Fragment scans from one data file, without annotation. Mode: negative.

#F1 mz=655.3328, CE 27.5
59.014 : 100
61.988 : 4
141.017 : 39
277.217 : 3

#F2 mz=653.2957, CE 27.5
53.042 : 8
54.070 : 7
65.035 : 7
71.014 : 9
78.959 : 13
90.994 : 9
171.102 : 100
209.118 : 98
212.127 : 10
233.816 : 9
653.302 : 16

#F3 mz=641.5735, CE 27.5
283.265 : 100

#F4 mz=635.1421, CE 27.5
59.014 : 100
61.988 : 2

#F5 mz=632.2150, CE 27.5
61.988 : 100
134.037 : 1

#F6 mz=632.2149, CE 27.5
61.988 : 100
119.050 : 4
120.054 : 2
134.037 : 1

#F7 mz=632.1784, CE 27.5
61.988 : 100
149.061 : 1

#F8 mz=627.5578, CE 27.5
269.249 : 100
270.252 : 1

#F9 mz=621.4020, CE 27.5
59.014 : 100
153.377 : 1
209.118 : 15
277.217 : 18

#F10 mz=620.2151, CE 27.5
61.988 : 100

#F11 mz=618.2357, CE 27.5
59.014 : 2
61.988 : 100

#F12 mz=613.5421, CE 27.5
255.234 : 100

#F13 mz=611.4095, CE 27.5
62.994 : 75
70.813 : 80
71.595 : 79
192.980 : 100
298.905 : 95

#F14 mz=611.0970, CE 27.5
61.988 : 37
90.904 : 15
116.929 : 100
187.128 : 16
237.988 : 19

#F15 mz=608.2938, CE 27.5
61.988 : 100
137.024 : 1

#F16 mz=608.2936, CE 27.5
61.988 : 100
92.108 : 1

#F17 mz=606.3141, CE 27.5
59.014 : 2
61.988 : 100
92.101 : 1

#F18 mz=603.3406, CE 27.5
134.994 : 3
159.085 : 4
161.064 : 5
203.057 : 1
217.073 : 79
218.073 : 2
285.135 : 37
301.167 : 100
302.169 : 1
359.154 : 26
427.217 : 12
443.248 : 10

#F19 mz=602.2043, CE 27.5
61.988 : 100
92.108 : 2
171.103 : 1

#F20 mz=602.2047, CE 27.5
61.988 : 100
95.947 : 1
108.011 : 1
153.115 : 1
166.124 : 1
205.942 : 1
265.152 : 1

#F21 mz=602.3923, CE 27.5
61.988 : 100
92.101 : 2
113.849 : 1
267.154 : 1

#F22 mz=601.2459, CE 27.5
59.014 : 8
61.988 : 2
106.043 : 5
108.022 : 2
121.029 : 8
123.046 : 2
133.030 : 44
134.038 : 5
149.025 : 2
164.048 : 2
165.056 : 5
223.076 : 1
239.072 : 9
240.079 : 1
253.087 : 7
254.094 : 1
255.103 : 100
541.226 : 6

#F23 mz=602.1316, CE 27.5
61.988 : 100

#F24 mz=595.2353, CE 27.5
59.014 : 2
78.959 : 11
93.035 : 1
96.970 : 3
117.035 : 2
152.996 : 16
209.061 : 1
210.069 : 7
223.001 : 2
237.056 : 6
238.064 : 26
241.012 : 5
253.087 : 100
254.090 : 1
268.111 : 25
279.233 : 15
315.049 : 2
535.214 : 12

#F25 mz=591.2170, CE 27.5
61.989 : 80
66.038 : 72
88.944 : 89
89.921 : 81
129.064 : 91
138.164 : 99
180.211 : 100

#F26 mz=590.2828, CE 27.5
61.988 : 100

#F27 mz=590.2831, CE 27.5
59.014 : 2
61.988 : 100

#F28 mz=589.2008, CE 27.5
54.027 : 46
59.014 : 72
61.988 : 100
80.935 : 53
106.873 : 58
139.977 : 57
215.081 : 59
267.829 : 58
501.204 : 62

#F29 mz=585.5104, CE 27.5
255.233 : 100

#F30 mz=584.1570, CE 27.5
61.988 : 100

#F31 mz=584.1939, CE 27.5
61.988 : 100

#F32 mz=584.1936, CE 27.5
61.988 : 100
119.050 : 3

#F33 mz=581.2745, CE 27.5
59.014 : 37
61.988 : 70
261.798 : 22
269.048 : 20
281.320 : 18
309.208 : 100
468.025 : 20
524.210 : 22
545.301 : 40

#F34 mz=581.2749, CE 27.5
59.014 : 41
61.988 : 78
209.118 : 19
309.207 : 100
525.802 : 21
545.305 : 68
554.635 : 21
581.280 : 25

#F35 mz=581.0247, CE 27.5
59.014 : 2
65.003 : 2
99.926 : 9
107.014 : 6
116.929 : 100
125.024 : 2
135.045 : 14
151.004 : 19
271.026 : 6
285.039 : 2
287.019 : 3
287.051 : 2
316.023 : 11
317.030 : 3
445.097 : 2
463.090 : 11
521.202 : 3
545.003 : 4

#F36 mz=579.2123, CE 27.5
59.014 : 2
78.959 : 5
79.957 : 1
96.960 : 100
125.024 : 2
151.004 : 1
300.028 : 2
519.318 : 1

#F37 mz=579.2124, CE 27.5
59.014 : 2
71.014 : 1
78.959 : 7
79.957 : 2
96.960 : 100
125.025 : 3
151.004 : 2
300.028 : 2
561.162 : 1

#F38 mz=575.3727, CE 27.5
53.235 : 74
54.012 : 68
55.771 : 77
56.715 : 76
95.501 : 87
125.526 : 89
139.671 : 89
147.682 : 100
151.322 : 91
157.724 : 96
214.989 : 93
265.136 : 99

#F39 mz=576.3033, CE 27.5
61.988 : 100
277.218 : 2
278.221 : 2
279.224 : 1

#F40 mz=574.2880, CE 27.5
61.988 : 100

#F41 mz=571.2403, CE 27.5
59.014 : 2
92.108 : 1
96.960 : 14
121.030 : 100
150.032 : 3
165.019 : 72
165.056 : 2

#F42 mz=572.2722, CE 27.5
59.014 : 1
61.988 : 100

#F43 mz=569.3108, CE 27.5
59.014 : 12
61.988 : 100
92.109 : 5
101.025 : 4
125.025 : 5
151.004 : 4
177.092 : 4
211.040 : 4
227.036 : 20
229.051 : 11
255.030 : 39
283.025 : 5
284.033 : 37
285.041 : 43
413.090 : 4
539.156 : 4
551.157 : 15
569.311 : 54

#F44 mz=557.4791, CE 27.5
58.717 : 1
59.577 : 1
69.225 : 1
84.606 : 1
86.696 : 1
92.102 : 1
107.335 : 1
227.202 : 100

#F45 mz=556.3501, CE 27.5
61.988 : 100
251.889 : 1

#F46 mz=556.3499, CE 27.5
59.014 : 2
61.988 : 100

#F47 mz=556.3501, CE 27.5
61.988 : 100

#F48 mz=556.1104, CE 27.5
61.988 : 100

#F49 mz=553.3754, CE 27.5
59.014 : 100
61.747 : 8
66.678 : 7
94.532 : 7
103.576 : 7
104.390 : 9
112.818 : 8
205.394 : 8
298.475 : 9

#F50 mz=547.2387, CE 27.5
59.014 : 100
88.988 : 5
92.101 : 1
96.960 : 4
119.051 : 2
141.017 : 38
163.040 : 2
487.205 : 1
509.129 : 1

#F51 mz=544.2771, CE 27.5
61.988 : 100

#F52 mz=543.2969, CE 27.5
59.014 : 100

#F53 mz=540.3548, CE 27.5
59.014 : 1
61.988 : 100

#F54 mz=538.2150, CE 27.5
59.014 : 4
61.988 : 100
71.014 : 1

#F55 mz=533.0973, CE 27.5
59.014 : 1
73.030 : 2
99.926 : 9
116.929 : 100
117.019 : 3

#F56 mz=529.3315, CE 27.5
165.817 : 99
226.116 : 88
340.856 : 100

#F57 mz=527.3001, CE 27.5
53.473 : 58
59.002 : 65
59.736 : 63
61.988 : 95
62.726 : 83
83.592 : 82
164.495 : 88
291.664 : 96
491.336 : 100

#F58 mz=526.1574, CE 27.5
59.014 : 1
61.988 : 100
134.038 : 2
149.060 : 1
150.032 : 1
150.064 : 1
151.040 : 3
152.044 : 2
153.045 : 1
165.056 : 3
166.059 : 2
301.109 : 1
302.112 : 2
303.113 : 2
304.117 : 1

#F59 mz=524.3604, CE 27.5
61.988 : 100

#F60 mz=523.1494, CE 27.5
73.029 : 3
99.926 : 8
116.929 : 100
117.019 : 4

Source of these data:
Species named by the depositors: Cercis glabra
Acquired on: Q Exactive
Study: Reference metabolome of Cercis glabra, several tissues, redundant spectra removed
